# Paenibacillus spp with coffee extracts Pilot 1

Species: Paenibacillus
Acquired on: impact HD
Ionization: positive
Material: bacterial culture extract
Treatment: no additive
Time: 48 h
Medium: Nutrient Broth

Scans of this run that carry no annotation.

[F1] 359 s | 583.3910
519.2573 6
583.3912 999

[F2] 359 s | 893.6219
893.6222 999

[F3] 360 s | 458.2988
90.9456 10
104.9640 14
158.9436 10
172.9591 27
186.9773 11
240.9533 11
360.1781 7
437.2855 10
437.7773 13
438.2745 8
458.2982 999

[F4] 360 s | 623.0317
287.9355 72
289.9297 74
331.9447 164
333.9387 57
351.9521 112
393.9644 256
413.9704 171
415.9673 177
455.9834 243
457.9784 74
475.9897 306
477.9856 398
540.0034 999
541.0071 88
558.0140 337
583.3917 225
583.8915 164
584.3953 80
619.3995 98
619.9026 199
620.4054 107
623.0316 694

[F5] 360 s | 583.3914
582.0402 6
582.3817 30
582.8867 13
583.3910 999

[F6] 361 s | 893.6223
891.6050 14
893.6216 999

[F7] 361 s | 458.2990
104.9639 71
128.9274 26
172.9586 101
176.0435 24
184.8692 56
186.9760 48
240.9462 23
263.1244 21
458.2969 999

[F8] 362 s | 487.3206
104.9627 21
186.9720 22
214.9518 17
228.2159 15
254.9707 8
458.2990 13
466.2982 8
466.7940 14
484.4727 17
487.3195 999

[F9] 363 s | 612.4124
104.9636 5
117.0664 6
200.9342 5
228.9646 11
582.3776 13
583.3917 41
583.8922 22
609.3381 6
612.4120 999

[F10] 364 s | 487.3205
104.9643 6
172.9601 9
186.9753 13
466.2916 13
466.7934 9
484.4669 6
487.3197 999

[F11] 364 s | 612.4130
117.0636 6
228.9688 7
582.3806 6
582.8807 6
583.3867 13
583.8926 5
591.3691 5
612.4116 999

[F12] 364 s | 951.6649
951.6642 999

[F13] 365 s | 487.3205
104.9635 6
186.9756 5
466.2934 13
466.7980 6
487.3203 999

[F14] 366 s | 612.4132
228.9671 5
612.4126 999

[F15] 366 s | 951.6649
951.6639 999

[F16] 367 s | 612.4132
611.3991 13
611.8948 6
612.4127 999

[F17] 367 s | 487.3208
466.2961 12
466.7987 9
487.3206 999

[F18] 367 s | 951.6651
951.6646 999

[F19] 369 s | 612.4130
117.0649 5
582.3791 7
612.4130 999

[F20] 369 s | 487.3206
186.9754 7
466.2950 14
467.2965 6
487.3201 999

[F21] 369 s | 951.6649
949.6462 14
951.6646 999

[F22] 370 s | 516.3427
104.9627 10
123.0926 9
157.1011 7
214.9513 21
228.9692 12
284.2527 7
301.1979 22
444.3756 16
487.3245 20
495.3114 8
496.8237 5
513.5033 7
516.3420 999

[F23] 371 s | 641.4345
301.2057 5
611.4067 8
611.9135 8
612.4119 47
612.9094 26
613.4215 8
641.4335 999

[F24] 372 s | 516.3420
495.3190 14
495.8186 8
516.3418 999

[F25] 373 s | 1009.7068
1009.7068 999

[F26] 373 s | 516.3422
495.3183 14
495.8186 9
516.3420 999

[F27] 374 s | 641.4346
611.4056 6
641.4341 999

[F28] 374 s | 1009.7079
157.0984 5
1009.7067 999

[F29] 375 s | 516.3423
495.3163 18
495.8205 16
496.3159 5
516.3416 999

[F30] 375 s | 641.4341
611.4027 5
611.9101 5
641.4341 999

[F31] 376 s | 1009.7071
1009.7066 999

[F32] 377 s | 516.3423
214.9499 7
495.3199 16
495.8191 6
516.3412 999

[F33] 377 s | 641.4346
611.4014 7
641.4341 999

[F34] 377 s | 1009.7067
1007.6904 14
1009.7054 999

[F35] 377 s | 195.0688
83.0277 94
110.0438 218
123.0166 139
138.0417 999
139.0453 41
195.0675 214

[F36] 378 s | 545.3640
184.8705 8
228.9679 7
516.3442 23
516.8468 7
524.3448 14
524.8425 9
545.3638 999

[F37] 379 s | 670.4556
117.0656 8
172.9558 6
175.1136 7
195.0681 9
214.9529 6
228.9644 9
519.2601 17
545.3704 5
633.4105 9
640.4233 11
641.4321 95
641.9377 68
642.4356 10
666.8931 6
667.0750 6
670.4558 999

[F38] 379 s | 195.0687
70.0321 46
83.0301 121
98.0306 40
109.0107 51
110.0438 430
123.0160 195
138.0420 999
195.0687 347

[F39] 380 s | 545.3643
524.3422 13
524.8430 8
545.3638 999

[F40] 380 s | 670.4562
175.1131 6
519.2546 7
640.4186 7
641.4329 17
641.9348 6
670.4556 999

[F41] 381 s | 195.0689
83.0291 82
109.0119 45
110.0433 224
123.0170 118
138.0415 999
154.0498 44
195.0672 271

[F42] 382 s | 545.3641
524.3406 14
524.8438 8
545.3640 999

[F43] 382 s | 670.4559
117.0658 6
519.2609 6
670.4554 999

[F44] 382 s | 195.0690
70.0312 44
83.0296 60
98.0312 50
109.0122 47
110.0432 165
123.0174 73
124.0848 44
138.0415 999
154.0524 52
195.0679 245

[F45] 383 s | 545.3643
524.3413 13
524.8406 8
545.3636 999

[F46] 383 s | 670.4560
640.4261 8
670.4555 999

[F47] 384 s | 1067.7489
157.0991 5
1065.7295 8
1067.7501 999

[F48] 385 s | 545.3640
524.3412 11
524.8422 11
545.3636 999

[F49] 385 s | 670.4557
519.2596 8
640.4271 9
640.9272 7
670.4560 999

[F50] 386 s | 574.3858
157.1008 5
545.3654 31
545.8676 9
553.3611 9
553.8600 8
571.7030 6
572.0377 8
574.3851 999

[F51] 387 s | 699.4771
117.0622 6
175.1128 6
545.3627 5
662.4393 8
662.9363 8
669.4427 8
669.9578 6
670.4543 103
670.9569 78
671.4623 16
699.4778 999

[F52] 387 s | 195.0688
83.0262 42
109.0124 98
110.0451 195
123.0160 215
138.0415 999
195.0688 278

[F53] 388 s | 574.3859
553.3643 12
553.8643 8
574.3854 999

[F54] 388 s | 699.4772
175.1110 5
669.4489 8
669.9506 6
670.4509 15
670.9586 9
699.4770 999

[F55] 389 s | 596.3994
128.9283 8
172.9581 10
184.8689 10
185.8681 7
214.9487 22
228.9691 22
240.9497 8
245.1065 6
254.9681 6
309.3169 10
310.2999 35
327.3271 13
519.2568 10
575.3750 9
575.8877 8
576.3693 11
585.3782 15
585.8760 6
586.3884 7
596.3981 999

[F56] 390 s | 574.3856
553.3595 11
553.8652 9
574.3854 999

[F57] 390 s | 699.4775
669.4494 9
670.4472 5
699.4771 999

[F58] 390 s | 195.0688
83.0300 70
110.0445 208
123.0181 195
138.0419 999
139.0456 56
195.0678 177

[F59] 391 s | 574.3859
553.3651 13
553.8635 8
574.3853 999

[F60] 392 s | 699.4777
117.0637 6
669.4515 9
699.4767 999

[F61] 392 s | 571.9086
64.9435 88
99.0504 91
157.1003 320
184.8684 78
214.9498 179
228.9651 105
371.2286 83
553.3615 999
553.8644 665
554.3625 280
568.5692 76

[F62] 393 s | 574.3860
553.3625 9
553.8627 6
574.3855 999

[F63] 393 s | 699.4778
669.4452 8
669.9512 6
699.4772 999
